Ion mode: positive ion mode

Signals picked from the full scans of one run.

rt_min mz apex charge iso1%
14.42 548.529 7.2e0 - -
14.42 604.597 7.1e0 - -
14.42 147.950 5.1e0 - -
14.43 115.967 2.7e1 - -
14.43 541.202 1.8e1 - -
14.43 485.308 8.1e0 - -
14.43 608.632 7.2e0 - -
14.43 619.608 6.1e0 - -
14.43 543.190 5.1e0 - -
14.43 101.513 1.5e1 - -
14.45 182.192 7.1e0 - -
14.48 145.960 2.6e1 - -
14.48 244.890 1.2e1 - -
14.49 144.986 2.1e1 - -
14.49 100.961 1.0e1 - -
14.49 469.443 6.1e0 - -
14.50 154.980 1.3e1 - -
14.50 663.674 6.1e0 - -
14.50 660.667 6.1e0 - -
14.51 578.564 1.2e1 - -
14.52 539.196 2.2e1 - -
14.52 100.014 2.0e1 - -
14.52 554.571 1.2e1 - -
14.52 114.020 1.1e1 - -
14.52 290.624 5.1e0 - -
14.53 313.284 4.1e1 - -
14.54 142.995 1.9e1 - -
14.54 552.552 1.8e1 - -
14.54 165.996 1.8e1 - -
14.55 145.963 2.5e1 - -
14.56 466.278 1.5e1 - -
14.56 178.991 1.2e1 - -
14.56 101.010 1.2e1 - -
14.56 467.291 1.2e1 - -
14.56 314.284 1.0e1 - -
14.56 606.606 9.4e0 - -
14.57 101.075 2.9e1 - -
14.57 128.957 6.1e0 - -
14.58 165.989 1.4e1 - -
14.58 496.416 7.8e0 - -
14.59 101.512 1.2e1 - -
14.59 618.585 1.1e1 - -
14.59 510.521 6.1e0 - -
14.59 443.330 6.1e0 - -
14.60 313.280 3.3e1 - -
14.60 658.626 9.1e0 - -
14.60 531.387 6.1e0 - -
14.60 531.490 5.8e0 - -
14.61 223.995 3.6e1 - -
14.61 592.585 1.3e1 - -
14.61 273.168 7.1e0 - -
14.61 551.545 6.1e0 - -
14.62 186.988 3.8e1 - -
14.62 630.597 1.2e1 - -
14.62 632.613 1.0e1 - -
14.62 651.668 5.1e0 - -
14.63 271.115 7.1e0 - -
14.63 664.677 7.1e0 - -
14.63 545.179 4.7e0 - -
14.64 114.016 1.2e1 - -
14.64 578.576 1.0e1 - -
14.64 456.453 8.1e0 - -
14.65 620.618 1.1e1 - -
14.65 662.674 1.1e1 - -
14.65 650.663 1.0e1 - -
14.65 607.610 9.0e0 - -
14.65 172.991 8.0e0 - -
14.65 115.967 2.2e1 - -
14.65 468.461 1.2e1 - -
14.65 655.326 1.0e1 - -
14.65 100.962 1.0e1 - -
14.65 146.989 9.1e0 - -
14.66 659.289 1.9e1 1 53
14.66 636.306 1.4e1 - -
14.66 550.545 1.3e1 - -
14.66 117.970 8.1e0 - -
14.66 314.915 7.1e0 - -
14.66 715.201 7.1e0 - -
14.66 631.582 6.1e0 - -
14.67 311.262 1.5e1 - -
14.67 113.968 1.5e1 - -
14.67 521.507 1.2e1 - -
14.67 532.517 8.1e0 - -
14.68 496.493 2.3e1 - -
14.68 541.204 1.6e1 - -
14.68 506.476 1.3e1 - -
14.68 579.586 1.2e1 - -
14.68 125.968 6.7e0 - -
14.69 256.919 1.2e1 - -
14.69 880.186 6.1e0 - -
14.70 110.977 5.0e0 - -
14.71 582.589 1.4e1 - -
14.71 137.968 1.3e1 - -
14.71 101.509 1.2e1 - -
14.71 117.967 1.1e1 - -
14.71 540.452 8.0e0 - -
14.72 114.019 1.5e1 - -
14.72 590.573 1.4e1 - -
14.72 167.992 6.1e0 - -
14.73 284.924 3.0e1 - -
14.74 606.598 1.1e1 - -
14.74 153.964 8.1e0 - -
14.74 438.406 7.1e0 - -
14.75 145.960 2.5e1 - -
14.76 144.987 1.7e1 - -
14.76 102.132 1.3e1 - -
14.76 522.517 1.6e1 - -
14.76 621.619 7.1e0 - -
14.77 520.493 2.1e1 - -
14.77 608.618 1.1e1 - -
14.77 574.532 1.1e1 - -
14.77 687.138 5.1e0 - -
14.78 313.280 3.0e1 - -
14.78 510.507 1.8e1 - -
14.79 115.971 3.0e1 - -
14.79 165.995 1.9e1 - -
14.79 632.616 1.6e1 - -
14.79 480.452 1.5e1 - -
14.79 638.621 8.8e0 - -
14.80 141.002 4.3e1 - -
14.80 607.603 1.3e1 - -
14.80 488.417 5.1e0 - -
14.81 634.640 1.6e1 - -
14.81 103.962 8.1e0 - -
14.81 542.602 5.1e0 - -
14.82 241.892 2.9e1 - -
14.82 508.489 2.0e1 - -
14.82 592.593 1.6e1 - -
14.82 603.580 6.9e0 - -
14.82 284.920 3.6e1 - -
14.82 283.296 1.0e1 - -
14.82 602.549 9.1e0 - -
14.82 587.538 7.1e0 - -
14.82 454.433 6.1e0 - -
14.83 620.612 2.1e1 - -
14.83 113.969 1.2e1 - -
14.83 507.285 1.0e1 - -
14.83 393.806 6.1e0 - -
14.83 641.147 5.1e0 - -
14.84 548.523 1.9e1 - -
14.84 480.464 1.5e1 - -
14.84 100.962 1.1e1 - -
14.84 117.975 6.1e0 - -
14.85 546.512 1.5e1 - -
14.85 612.660 7.0e0 - -
14.86 245.890 3.8e1 - -
14.87 562.542 1.6e1 - -
14.87 648.639 1.1e1 - -
14.87 102.101 9.7e0 - -
14.87 636.643 1.7e1 - -
14.87 520.500 1.6e1 - -
14.87 492.462 1.5e1 - -
14.87 614.494 9.1e0 - -
14.88 552.556 2.6e1 - -
14.88 466.446 1.4e1 - -
14.88 539.541 1.2e1 - -
14.88 674.666 1.0e1 - -
14.88 531.471 6.1e0 - -
14.89 522.498 2.1e1 - -
14.89 583.613 7.8e0 - -
14.89 149.030 7.5e0 - -
14.89 472.493 6.1e0 - -
14.90 145.959 3.6e1 - -
14.90 138.978 1.9e1 - -
14.90 101.970 1.0e1 - -
14.90 147.955 1.0e1 - -
14.90 635.635 9.1e0 - -
14.90 692.713 9.1e0 - -
14.91 103.965 1.1e1 - -
14.91 185.990 9.6e0 - -
14.92 562.531 2.0e1 - -
14.92 646.635 1.5e1 - -
14.92 137.969 1.5e1 - -
14.92 558.515 1.3e1 - -
14.92 102.129 1.3e1 - -
14.93 590.571 2.0e1 - -
14.93 183.968 1.5e1 - -
14.93 677.692 7.1e0 - -
14.93 510.504 2.6e1 - -
14.93 606.613 2.3e1 - -
14.93 156.997 1.6e1 - -
14.93 101.011 1.6e1 - -
14.94 245.888 4.4e1 - -
14.94 506.473 1.9e1 - -
14.94 650.670 1.7e1 - -
14.94 532.488 1.6e1 - -
14.94 522.546 1.3e1 - -
14.95 498.511 1.7e1 - -
14.95 555.591 1.1e1 - -
14.96 618.619 1.5e1 - -
14.96 646.635 1.5e1 - -
14.96 660.628 1.4e1 - -
14.96 225.000 1.2e1 - -
14.97 576.557 2.1e1 - -
14.97 146.984 1.8e1 - -
14.97 563.537 1.1e1 - -
14.97 658.628 1.1e1 - -
14.97 584.513 6.1e0 - -
14.98 518.475 2.3e1 - -
14.98 117.963 2.3e1 - -
14.98 482.468 2.1e1 - -
14.98 610.627 2.0e1 - -
14.98 634.634 1.9e1 - -
14.98 624.643 1.7e1 - -
14.98 167.996 1.3e1 - -
14.98 609.609 1.2e1 - -
14.98 125.972 1.1e1 - -
14.98 718.718 1.0e1 - -
14.98 101.510 2.9e1 - -
14.98 510.493 2.6e1 - -
14.98 453.783 2.2e1 - -
14.98 608.614 1.5e1 - -
14.98 495.476 1.3e1 - -
14.98 549.511 1.2e1 - -
14.98 183.964 1.2e1 - -
14.98 570.586 1.1e1 - -
14.98 478.464 1.0e1 - -
14.99 110.021 3.2e1 - -
14.99 593.588 1.6e1 - -
14.99 468.469 1.4e1 - -
14.99 337.175 1.0e1 - -
14.99 690.681 9.1e0 - -
15.00 103.961 1.5e1 - -
15.00 470.475 1.4e1 - -
15.00 692.708 9.1e0 - -
15.00 153.960 5.1e0 - -
15.01 650.655 2.1e1 - -
15.01 523.513 1.8e1 - -
15.01 620.602 1.8e1 - -
15.01 664.681 1.7e1 - -
15.01 565.566 1.4e1 - -
15.01 611.630 1.1e1 - -
15.01 507.499 1.0e1 - -
15.02 538.536 2.6e1 - -
15.02 302.908 1.6e1 - -
15.02 178.998 1.6e1 - -
15.02 509.494 1.2e1 - -
15.02 927.244 1.1e1 - -
15.03 165.996 3.9e1 - -
15.03 662.658 2.0e1 - -
15.03 670.637 1.2e1 - -
15.03 513.530 1.0e1 - -
15.03 546.509 2.4e1 - -
15.03 273.175 1.4e1 - -
15.03 561.523 1.1e1 - -
15.03 125.983 1.0e1 - -
15.04 594.600 2.7e1 - -
15.04 156.992 2.0e1 - -
15.04 526.535 1.8e1 - -
15.04 112.969 1.2e1 - -
15.05 244.897 3.1e1 - -
15.05 113.522 1.6e1 - -
15.05 581.586 1.2e1 - -
15.05 137.965 1.1e1 - -
15.06 552.557 3.1e1 - -
15.06 520.487 2.3e1 - -
15.06 494.825 2.0e1 - -
15.06 482.476 1.8e1 - -
15.06 167.993 1.7e1 - -
15.07 510.506 2.7e1 - -
15.07 618.597 2.6e1 - -
15.07 113.970 2.4e1 - -
15.07 507.273 2.1e1 - -
15.07 715.206 1.9e1 - -
15.07 549.522 1.7e1 - -
15.07 282.281 1.3e1 - -
15.07 188.984 1.2e1 - -
15.07 693.720 8.1e0 - -
15.07 131.533 7.1e0 - -
15.07 128.950 6.1e0 - -
15.08 101.013 3.2e1 - -
15.08 536.530 3.1e1 - -
15.08 580.588 2.1e1 - -
15.08 338.353 1.8e1 - -
15.08 111.284 1.2e1 - -
15.08 109.524 1.1e1 - -
15.08 207.018 1.0e1 - -
15.08 651.700 7.1e0 - -
15.09 338.348 2.4e1 - -
15.09 547.521 1.5e1 - -
15.09 579.581 1.2e1 - -
15.09 111.801 5.3e0 - -
15.09 524.520 3.9e1 - -
15.09 102.511 1.2e1 - -
15.09 454.450 1.1e1 - -
15.09 928.253 9.1e0 - -
15.09 314.916 8.4e0 - -
15.10 508.493 3.3e1 - -
15.10 241.894 3.0e1 - -
15.10 256.918 2.7e1 - -
15.10 621.605 1.4e1 - -
15.10 302.903 1.4e1 - -
15.11 478.448 1.0e1 - -
15.11 112.081 5.9e0 - -
15.12 636.652 2.6e1 - -
15.12 100.960 2.5e1 - -
15.12 532.493 2.1e1 - -
15.12 635.645 1.1e1 - -
15.13 562.547 3.2e1 - -
15.13 592.588 2.3e1 - -
15.13 621.621 1.4e1 - -
15.13 224.989 1.3e1 - -
15.13 682.629 1.1e1 - -
15.14 494.490 2.1e1 - -
15.14 686.680 1.5e1 - -
15.14 622.621 2.6e1 - -
15.14 117.965 2.5e1 - -
15.14 182.197 1.2e1 - -
15.15 101.511 3.8e1 - -
15.15 105.957 7.1e0 - -
15.15 481.473 7.1e0 - -
15.16 620.620 2.8e1 - -
15.16 114.020 2.4e1 - -
15.16 511.503 1.7e1 - -
15.16 339.359 1.2e1 - -
15.16 637.301 9.1e0 - -
15.17 594.600 3.4e1 - -
15.17 564.551 3.3e1 - -
15.17 650.673 2.3e1 - -
15.17 638.662 2.0e1 - -
15.17 154.971 1.6e1 - -
15.17 605.599 1.2e1 - -
15.17 454.443 1.1e1 - -
15.17 100.113 5.4e0 - -
15.18 313.909 3.1e1 - -
15.18 244.892 2.5e1 - -
15.18 101.967 1.6e1 - -
15.18 599.535 5.5e0 - -
15.19 138.983 4.6e1 - -
15.19 562.538 3.2e1 - -
15.19 548.520 3.0e1 - -
15.19 568.583 2.6e1 - -
15.19 100.965 1.7e1 - -
15.19 113.520 1.4e1 - -
15.19 619.613 1.3e1 - -
15.19 716.199 1.1e1 - -
15.19 112.964 9.6e0 - -
15.20 522.503 3.7e1 - -
15.20 578.566 3.1e1 - -
15.20 551.536 1.5e1 - -
15.20 156.990 1.5e1 - -
15.20 495.488 1.2e1 - -
15.20 478.433 1.1e1 - -
15.20 158.986 7.1e0 - -
15.20 576.569 2.9e1 - -
15.20 490.453 1.0e1 - -
15.20 136.030 9.3e0 - -
15.20 464.420 9.1e0 - -
15.21 590.577 3.2e1 - -
15.21 546.499 2.4e1 - -
15.21 648.638 2.1e1 - -
15.21 630.602 1.9e1 - -
15.21 482.481 1.7e1 - -
15.22 100.961 2.1e1 - -
15.22 714.692 1.7e1 - -
15.23 618.617 3.2e1 - -
15.23 256.924 2.3e1 - -
15.23 609.636 2.0e1 - -
15.23 589.560 1.7e1 - -
15.23 172.995 1.7e1 - -
15.23 102.093 1.5e1 - -
15.23 111.855 9.2e0 - -
15.24 559.512 1.6e1 - -
15.24 549.531 1.4e1 - -
15.24 183.963 1.4e1 - -
15.24 661.652 1.0e1 - -
15.25 552.555 3.7e1 - -
15.25 101.011 3.7e1 - -
15.25 540.553 2.8e1 - -
15.25 664.676 1.6e1 - -
15.25 536.526 3.9e1 - -
15.25 672.632 2.2e1 - -
15.25 558.512 2.0e1 - -
15.25 658.646 1.8e1 - -
15.25 688.668 1.5e1 - -
15.25 528.550 1.5e1 - -
15.26 510.514 3.8e1 - -
15.26 114.022 2.4e1 - -
15.26 113.968 2.2e1 - -
15.26 102.132 1.9e1 - -
15.26 468.453 1.7e1 - -
15.26 597.624 1.3e1 - -
15.27 580.597 4.5e1 - -
15.27 512.525 3.3e1 - -
15.27 561.527 1.7e1 - -
15.27 544.481 1.6e1 - -
15.27 207.023 1.3e1 - -
15.27 479.450 7.1e0 - -
15.28 534.508 3.7e1 - -
15.28 142.995 3.7e1 - -
15.28 508.496 2.7e1 - -
15.28 560.523 2.6e1 - -
15.28 632.622 2.1e1 - -
15.28 676.677 2.1e1 - -
15.28 124.969 1.8e1 - -
15.28 927.273 1.6e1 - -
15.28 149.031 1.0e1 - -
15.28 500.522 8.1e0 - -
15.29 113.972 2.8e1 - -
15.29 554.563 2.8e1 - -
